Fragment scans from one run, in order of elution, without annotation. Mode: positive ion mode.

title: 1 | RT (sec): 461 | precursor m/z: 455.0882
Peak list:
130.0477=100
148.0005=25
156.0777=25
162.0232=25
177.0335=75
179.9717=50
184.0667=75
223.0132=50
231.0332=50
231.0460=100
235.0274=50
326.0331=75
380.0517=75
380.0681=50
END

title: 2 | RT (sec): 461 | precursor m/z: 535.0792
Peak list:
112.0516=8
136.0478=31
216.0097=46
226.0643=93
227.0436=8
228.0845=8
228.1036=8
234.0138=16
234.0332=8
306.0357=16
306.0553=8
324.0342=100
324.0848=8
332.1921=8
END

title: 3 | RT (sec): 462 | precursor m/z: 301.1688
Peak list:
70.0611=7
72.0832=64
84.0856=15
85.0756=100
100.0202=15
146.0258=29
156.1444=49
156.1602=29
186.0969=15
186.1161=7
230.0922=7
257.1901=15
301.1681=7
END

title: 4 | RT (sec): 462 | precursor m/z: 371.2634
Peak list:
55.0507=14
70.0669=14
71.0893=14
84.0766=43
101.0572=14
111.0454=29
114.0537=14
155.0803=14
161.1247=14
183.1432=29
197.1722=100
225.1736=29
371.2600=86
END

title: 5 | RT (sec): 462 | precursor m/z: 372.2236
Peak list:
46.0584=33
70.0658=33
84.0805=67
98.9801=33
123.0455=33
129.0959=67
130.0445=33
197.1564=67
198.1620=67
209.1199=33
226.1552=67
226.1678=67
244.1120=33
244.1273=100
END

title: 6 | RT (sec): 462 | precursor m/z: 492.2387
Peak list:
96.0371=3
126.0613=3
157.0782=6
175.1129=6
186.0701=3
255.1008=6
255.1098=6
255.1278=6
272.1327=17
289.1651=8
372.2002=11
474.2406=8
475.2142=6
492.2398=100
END

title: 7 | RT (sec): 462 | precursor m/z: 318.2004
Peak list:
70.0599=25
70.0705=50
84.0418=25
84.0817=100
102.0499=25
110.0687=25
115.0825=25
130.0381=25
130.0493=25
130.0845=50
146.9766=50
146.9868=25
193.0854=50
206.0688=50
END

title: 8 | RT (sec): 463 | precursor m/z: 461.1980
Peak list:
70.0681=21
84.0792=11
140.0964=11
152.0123=11
152.0573=11
158.0943=11
175.1111=32
212.0421=11
213.0828=11
273.1165=21
290.1457=21
417.2565=21
443.1884=32
461.2003=100
END

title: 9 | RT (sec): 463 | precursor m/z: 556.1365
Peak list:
70.0622=24
211.0263=35
231.0417=47
235.0080=24
235.0338=24
249.0414=59
251.0680=24
277.0179=47
277.0272=100
352.0634=35
427.0730=47
427.0904=47
481.1016=47
481.1201=65
END

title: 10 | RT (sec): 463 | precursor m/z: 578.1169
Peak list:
277.1348=11
278.0737=11
305.0261=32
392.0478=11
449.0800=69
449.1068=11
560.1113=22
561.0861=11
578.1092=100
END

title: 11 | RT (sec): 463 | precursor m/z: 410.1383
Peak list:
85.0314=33
96.0425=33
126.0533=33
129.0671=33
134.0407=33
136.0509=33
168.0322=33
196.0155=33
213.0396=33
214.0252=33
214.0437=67
231.0672=100
248.0930=67
290.0904=33
END

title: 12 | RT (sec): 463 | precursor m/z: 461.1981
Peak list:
72.0808=20
112.0827=20
115.0809=20
152.0537=40
152.0676=20
158.0906=20
175.1128=40
212.1114=40
217.0889=20
231.9844=40
273.1209=40
290.1478=40
304.1601=40
461.1938=100
END

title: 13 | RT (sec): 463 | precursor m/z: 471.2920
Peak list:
72.0772=53
97.0339=8
112.0515=52
113.0429=8
136.0624=100
176.9941=5
289.0311=5
306.0476=8
325.2213=5
330.0847=5
348.0589=8
348.0694=5
372.2215=5
386.9971=5
END

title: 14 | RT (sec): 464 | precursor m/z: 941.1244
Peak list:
306.0452=3
555.1135=5
555.1631=5
594.0771=5
612.0800=17
636.0870=3
788.0627=5
788.1140=5
806.0659=8
806.1177=6
830.0517=6
830.0881=11
830.1205=16
941.1150=100
END

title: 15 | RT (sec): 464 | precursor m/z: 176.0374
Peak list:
58.9921=50
68.0467=25
70.0622=75
71.0655=25
74.0108=50
84.0379=25
100.0201=75
102.0314=25
112.0203=100
112.0307=50
113.0683=25
130.0252=25
145.0103=25
159.0851=25
END

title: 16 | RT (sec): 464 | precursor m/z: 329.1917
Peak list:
60.0524=20
70.0657=80
84.0508=20
98.9871=60
112.0872=40
123.0875=40
127.0840=40
134.0652=40
134.0831=40
136.0870=40
151.0988=60
175.1147=40
185.0382=40
197.1129=100
END

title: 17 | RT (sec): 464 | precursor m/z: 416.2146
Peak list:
70.0622=40
70.0716=27
84.0791=13
110.0686=13
111.0408=13
127.0872=13
129.0559=27
129.0990=27
147.1094=13
147.1196=13
173.0844=13
244.1579=13
301.1873=100
416.2177=67
END

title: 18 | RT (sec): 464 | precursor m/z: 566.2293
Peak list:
126.0564=67
200.9290=33
216.0963=33
244.0876=100
250.0913=33
328.1091=100
329.0923=33
345.1185=33
345.1472=33
345.1628=33
363.1385=100
363.1573=67
END

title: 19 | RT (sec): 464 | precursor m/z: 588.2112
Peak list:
468.1640=50
469.1435=100
469.1648=100
487.1583=50
570.1592=50
570.2230=50
571.1931=50
586.3822=50
END

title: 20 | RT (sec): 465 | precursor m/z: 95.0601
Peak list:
68.0433=100
END

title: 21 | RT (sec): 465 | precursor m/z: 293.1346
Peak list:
82.0658=100
84.0778=50
97.0214=50
112.1081=50
114.0491=50
128.0697=50
142.0407=50
160.0525=50
176.9922=50
195.0095=50
END

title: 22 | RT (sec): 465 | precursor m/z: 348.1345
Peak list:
84.0443=2
90.0561=2
97.0270=8
102.0569=3
136.0624=100
END

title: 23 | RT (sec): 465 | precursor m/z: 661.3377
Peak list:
70.0681=50
86.0960=50
114.0506=50
123.0532=50
136.0559=50
136.0657=50
136.0772=50
173.1288=100
201.0724=50
201.0883=50
245.1052=50
397.2118=50
415.0059=50
539.0384=100
END

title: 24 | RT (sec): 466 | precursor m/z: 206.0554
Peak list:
56.0488=33
70.0669=33
84.0444=100
85.0457=33
85.0807=67
86.0882=33
86.0960=67
98.0415=33
98.9815=33
107.0584=33
146.9748=33
END

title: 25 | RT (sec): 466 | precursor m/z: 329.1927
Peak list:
70.0634=48
70.0693=19
84.0547=19
85.0315=10
98.9829=38
114.0567=19
134.0701=19
136.0822=19
151.0954=48
152.0729=19
152.0833=19
175.1147=19
197.1011=100
215.1163=19
END

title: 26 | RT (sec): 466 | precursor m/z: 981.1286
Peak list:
152.0469=6
152.0625=6
348.0800=4
444.1028=6
636.0625=4
652.0352=4
652.0532=4
830.0764=20
830.1210=10
846.0269=4
846.0882=8
846.1209=8
963.0942=6
981.1407=100
END

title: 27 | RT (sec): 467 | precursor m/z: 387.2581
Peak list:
70.0622=36
84.0779=18
104.1014=27
113.0355=27
175.1241=18
176.9979=27
194.1295=18
197.1682=100
225.1524=18
225.1672=18
243.1578=18
254.1590=18
272.1651=44
387.2573=92
END

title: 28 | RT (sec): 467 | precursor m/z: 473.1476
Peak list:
123.0548=7
129.1087=2
143.0289=4
143.0390=5
226.0663=9
243.0942=9
253.0334=5
312.1227=4
340.1064=4
353.1082=16
358.1272=15
455.1573=4
456.1172=4
473.1486=100
END

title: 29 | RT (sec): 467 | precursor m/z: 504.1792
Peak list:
212.0297=11
231.0908=11
243.0942=11
274.1741=11
289.0671=11
289.0766=32
289.0910=22
289.1005=11
358.1059=22
389.1316=22
389.1538=22
460.1687=11
473.1700=22
504.1866=100
END

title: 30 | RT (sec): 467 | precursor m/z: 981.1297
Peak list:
136.0625=15
152.0503=15
152.0625=15
444.0910=29
444.1088=15
636.0519=22
636.0839=37
636.0980=29
652.0819=22
830.1008=100
830.1575=22
846.0678=22
846.0964=29
963.1335=22
END

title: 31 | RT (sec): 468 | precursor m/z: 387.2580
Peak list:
70.0622=16
113.0355=61
148.0330=16
149.0057=16
163.0514=25
175.1241=25
176.9942=41
177.0073=33
197.1662=100
225.1651=25
231.0908=16
272.1651=49
289.0193=44
387.2601=94
END

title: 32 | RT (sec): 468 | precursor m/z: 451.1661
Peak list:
84.0418=25
84.0482=13
87.0531=8
126.0534=100
134.0457=8
168.0633=13
189.0511=25
200.9271=13
204.0846=21
213.0500=17
213.0643=26
214.0418=34
231.0630=59
248.0777=48
END

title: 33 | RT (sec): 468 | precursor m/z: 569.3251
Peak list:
70.0634=7
130.0893=4
147.1146=5
204.0826=4
227.0986=5
246.1801=4
324.1530=4
325.2190=4
343.2156=31
395.2205=4
423.2251=7
454.2794=5
472.2535=4
569.3276=100
END

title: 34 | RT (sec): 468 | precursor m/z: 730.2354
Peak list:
70.0646=1
180.0829=2
343.2260=1
429.0557=1
528.1904=1
569.3008=1
713.2230=1
727.8810=1
727.9645=2
730.2335=100
END

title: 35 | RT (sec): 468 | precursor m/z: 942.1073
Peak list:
136.0592=75
330.0517=75
613.0229=50
613.0472=100
613.0751=100
613.0994=75
636.1016=25
693.0389=25
693.0721=25
730.2297=75
730.2487=50
789.0222=50
789.0892=75
924.1390=50
END

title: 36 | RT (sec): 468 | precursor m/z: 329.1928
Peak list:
70.0669=30
83.0643=10
84.0495=10
84.0572=40
84.0830=10
97.0297=10
98.9801=40
109.0728=10
112.0857=10
136.0821=30
151.0970=20
175.1296=20
180.0677=20
197.0931=100
END

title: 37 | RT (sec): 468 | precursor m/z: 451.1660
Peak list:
84.0430=23
87.0531=7
126.0596=100
134.0440=7
138.0530=11
168.0232=7
189.0529=15
200.9389=15
204.0825=42
213.0519=11
214.0376=20
231.0694=26
248.0820=40
251.1057=15
END

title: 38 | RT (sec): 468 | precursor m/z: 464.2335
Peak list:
84.0430=9
84.0765=9
126.0549=25
129.1022=13
147.1128=9
204.0805=18
204.0925=18
209.0974=13
226.1233=18
243.1511=13
244.1250=13
244.1316=18
261.1557=100
344.2132=13
END

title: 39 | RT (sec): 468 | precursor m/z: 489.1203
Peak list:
123.0454=33
184.0723=67
259.0548=33
260.0940=33
264.0294=67
306.0477=33
325.0795=33
360.0576=67
374.0865=100
378.0542=33
END

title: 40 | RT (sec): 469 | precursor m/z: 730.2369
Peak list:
136.0657=1
180.0828=2
366.1359=1
428.0577=1
528.1708=1
546.1939=1
712.2173=1
727.9717=1
730.2294=100
END

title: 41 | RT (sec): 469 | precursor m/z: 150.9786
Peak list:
80.9772=100
END

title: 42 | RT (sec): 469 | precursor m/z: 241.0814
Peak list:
57.0696=20
74.0060=60
74.0156=20
74.0253=100
84.0366=20
86.9876=20
88.0366=20
98.9633=20
98.9717=60
110.9831=20
120.0077=100
122.0266=40
130.0460=20
151.9828=60
END

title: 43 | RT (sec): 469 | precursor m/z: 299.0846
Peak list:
70.0622=50
84.0405=50
152.0347=100
170.0328=50
236.0862=50
254.0559=50
282.1234=50
END

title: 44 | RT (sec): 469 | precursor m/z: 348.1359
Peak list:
90.0574=3
97.0298=6
136.0609=100
156.0688=2
END

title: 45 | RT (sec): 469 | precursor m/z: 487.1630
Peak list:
84.0791=12
112.0516=23
113.0489=12
123.0470=12
136.0625=23
137.0593=12
184.0704=12
218.1400=12
243.0920=12
267.0544=23
358.1059=23
367.1261=23
466.1808=23
487.1647=100
END

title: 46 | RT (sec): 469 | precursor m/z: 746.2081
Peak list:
619.2804=4
743.9140=7
746.2078=100
END

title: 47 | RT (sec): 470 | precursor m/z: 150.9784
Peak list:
134.0586=100
END

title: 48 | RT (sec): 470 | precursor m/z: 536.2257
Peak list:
84.0417=25
147.0617=25
177.9995=25
187.0795=25
203.1060=25
204.0925=100
204.1005=50
204.1125=50
213.1339=25
245.0854=25
270.1102=25
281.0362=25
333.1478=50
465.1435=50
END

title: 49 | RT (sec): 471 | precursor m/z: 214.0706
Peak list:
90.0520=50
98.9856=100
114.0626=50
125.0015=50
125.9838=50
END

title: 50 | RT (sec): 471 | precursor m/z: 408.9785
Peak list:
70.0657=25
96.0536=25
175.0793=25
185.0324=25
197.0990=25
198.0194=50
199.0668=25
208.0745=25
212.0398=50
213.0313=25
216.9812=25
227.0667=25
231.0479=100
254.1565=25
END

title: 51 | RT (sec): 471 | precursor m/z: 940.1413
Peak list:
306.0550=4
500.0424=4
555.1035=4
555.1399=4
611.0721=17
611.1068=13
611.1277=4
805.0568=8
805.0927=8
829.0358=17
829.0884=13
829.1126=8
922.1828=8
940.1495=100
END

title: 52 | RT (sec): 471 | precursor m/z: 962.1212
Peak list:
864.7299=100
END

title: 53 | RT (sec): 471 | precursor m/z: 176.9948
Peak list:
41.0371=30
50.0146=5
51.0213=19
56.0508=3
62.9639=5
64.9767=3
69.0344=28
79.0190=5
80.9746=33
97.0256=43
98.9870=100
102.9874=3
158.9805=8
158.9912=11
END

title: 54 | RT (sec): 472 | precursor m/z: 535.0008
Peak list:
99.0416=12
112.0470=24
112.0574=12
127.0396=12
145.0526=24
169.0940=12
176.9978=100
201.0963=12
292.9767=36
292.9984=24
324.0566=24
326.1469=12
END

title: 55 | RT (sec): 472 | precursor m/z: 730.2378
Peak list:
185.0917=1
204.0744=1
204.0904=2
222.1011=1
366.1572=1
384.1357=1
528.1803=2
546.1740=1
546.1970=1
546.2332=1
712.2208=1
727.9563=1
727.9828=1
730.2443=100
END

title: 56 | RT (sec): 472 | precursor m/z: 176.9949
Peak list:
41.0398=13
50.0116=3
50.0166=3
51.0274=26
67.0167=3
69.0368=25
79.0153=3
80.9784=30
97.0339=21
98.9871=100
102.9960=3
113.0235=3
158.9805=9
158.9912=13
END

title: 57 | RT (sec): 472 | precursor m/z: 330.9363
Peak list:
76.0385=9
81.0556=21
84.0430=57
86.0060=6
112.0247=28
114.0386=36
116.0159=15
125.0738=15
130.0316=77
143.0271=9
169.0356=9
169.0612=100
187.0507=9
215.0440=12
END

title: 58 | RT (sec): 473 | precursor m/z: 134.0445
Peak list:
88.0220=100
END

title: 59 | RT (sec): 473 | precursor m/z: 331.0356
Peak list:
76.0348=12
84.0482=38
112.0218=53
113.0309=9
114.0416=33
116.0159=16
125.0691=12
130.0332=65
140.0131=12
143.0187=9
151.0417=9
169.0630=100
187.0584=9
215.0420=12
END

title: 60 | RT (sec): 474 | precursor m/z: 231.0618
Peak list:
70.0316=50
70.0645=100
71.0584=50
98.9801=50
END

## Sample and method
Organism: Homo sapiens
Acquired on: ABI Sciex 6600 TripleTOF
Study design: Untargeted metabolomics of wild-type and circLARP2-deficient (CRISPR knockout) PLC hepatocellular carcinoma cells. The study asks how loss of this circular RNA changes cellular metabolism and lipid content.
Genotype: circLARP2 knockout
Material: Cultured cells
Strain: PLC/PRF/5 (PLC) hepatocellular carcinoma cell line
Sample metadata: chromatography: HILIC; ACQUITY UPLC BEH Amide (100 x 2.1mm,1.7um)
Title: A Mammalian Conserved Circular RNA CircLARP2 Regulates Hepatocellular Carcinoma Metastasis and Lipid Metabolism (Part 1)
